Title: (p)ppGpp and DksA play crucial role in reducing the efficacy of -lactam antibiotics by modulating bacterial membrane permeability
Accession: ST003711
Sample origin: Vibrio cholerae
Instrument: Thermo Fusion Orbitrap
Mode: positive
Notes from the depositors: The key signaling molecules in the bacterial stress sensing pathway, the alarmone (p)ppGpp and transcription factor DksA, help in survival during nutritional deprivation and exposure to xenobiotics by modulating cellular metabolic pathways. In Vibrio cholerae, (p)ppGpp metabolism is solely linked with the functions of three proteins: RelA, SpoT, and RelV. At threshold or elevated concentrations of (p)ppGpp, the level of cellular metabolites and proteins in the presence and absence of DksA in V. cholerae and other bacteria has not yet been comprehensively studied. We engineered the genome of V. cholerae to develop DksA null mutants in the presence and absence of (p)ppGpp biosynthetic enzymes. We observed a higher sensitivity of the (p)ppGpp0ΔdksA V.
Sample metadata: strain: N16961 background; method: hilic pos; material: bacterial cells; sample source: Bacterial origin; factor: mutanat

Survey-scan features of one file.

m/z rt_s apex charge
668.0743 50 1.3e5 -
371.1057 52 1.5e5 -
504.3240 54 3.7e6 1
492.3240 54 1.2e6 1
545.3505 54 1.1e6 1
603.4035 54 4.7e5 -
532.3548 54 4.5e5 -
525.2528 54 4.2e5 1
475.2973 54 4.0e5 1
343.0743 54 3.4e5 -
487.2973 54 2.5e5 1
533.3499 54 2.1e5 -
444.2991 54 1.5e5 -
417.1263 54 1.4e5 -
403.1107 54 1.3e5 -
513.2533 54 1.3e5 -
364.3422 54 1.3e5 -
520.3551 54 1.2e5 -
460.2940 56 5.4e5 1
336.3109 56 4.8e5 1
416.2678 56 4.3e5 1
380.3371 56 3.1e5 1
424.3634 56 2.2e5 1
481.2233 56 2.1e5 -
678.5071 56 1.8e5 1
468.3896 56 1.8e5 1
488.3253 56 1.6e5 -
437.1971 56 1.5e5 -
319.2844 56 1.2e5 1
704.5226 56 1.2e5 1
548.3465 56 1.1e5 -
676.4913 56 1.0e5 1
764.5438 58 4.8e6 1
785.4727 58 4.9e5 -
747.5167 58 3.8e5 1
792.5748 58 2.3e5 -
577.5196 58 1.1e5 -
778.5595 58 1.0e5 -
779.5557 58 1.0e5 1
592.3727 58 9.0e4 -
738.5281 59 8.5e6 1
736.5127 59 3.6e6 1
549.4881 59 2.8e6 1
575.5036 59 1.2e6 1
547.4723 59 1.1e6 1
759.4573 59 8.4e5 1
721.5017 59 8.3e5 1
710.4968 59 7.1e5 1
757.4419 59 3.7e5 1
712.5126 59 3.6e5 1
719.4859 59 3.4e5 1
521.4566 59 2.7e5 1
523.4723 59 1.9e5 1
771.4803 59 9.9e4 1
670.4678 61 2.1e6 1
698.4990 61 5.3e5 1
691.3971 61 3.9e5 -
716.4008 61 3.7e5 -
867.0570 61 8.8e4 -
502.3162 63 1.6e6 -
512.5036 63 6.0e5 -
315.2530 63 5.0e5 -
540.5348 63 3.6e5 -
524.2489 63 2.6e5 -
531.2741 63 2.5e5 1
484.4724 63 1.9e5 -
674.4626 63 1.7e5 -
583.3770 63 1.5e5 2
724.9663 63 1.2e5 -
389.2541 63 1.2e5 -
483.9813 63 1.1e5 -
362.9869 63 9.5e4 -
434.0324 63 9.4e4 -
414.2156 65 4.5e6 -
434.3123 65 1.1e6 1
768.5379 65 7.5e5 1
398.2413 65 4.9e5 1
421.3173 65 3.0e5 1
759.1832 65 1.5e5 -
393.2861 66 2.7e7 1
376.2596 66 5.1e6 1
789.4672 66 7.5e5 1
437.1932 66 6.4e5 -
526.4310 66 1.2e5 -
482.4046 66 1.2e5 -
438.3791 66 1.2e5 -
773.4938 66 8.6e4 -
432.2381 68 9.0e7 1
415.2119 68 5.8e7 1
846.4417 68 9.5e6 1
119.0856 68 2.4e6 1
281.1384 68 1.8e6 1
295.1177 68 9.2e5 1
397.2009 68 7.9e5 1
135.0805 68 6.7e5 1
828.4198 68 3.1e5 1
107.0856 68 1.2e5 -
344.3161 68 1.1e5 -
512.4152 68 9.3e4 -
851.3980 68 9.1e4 -
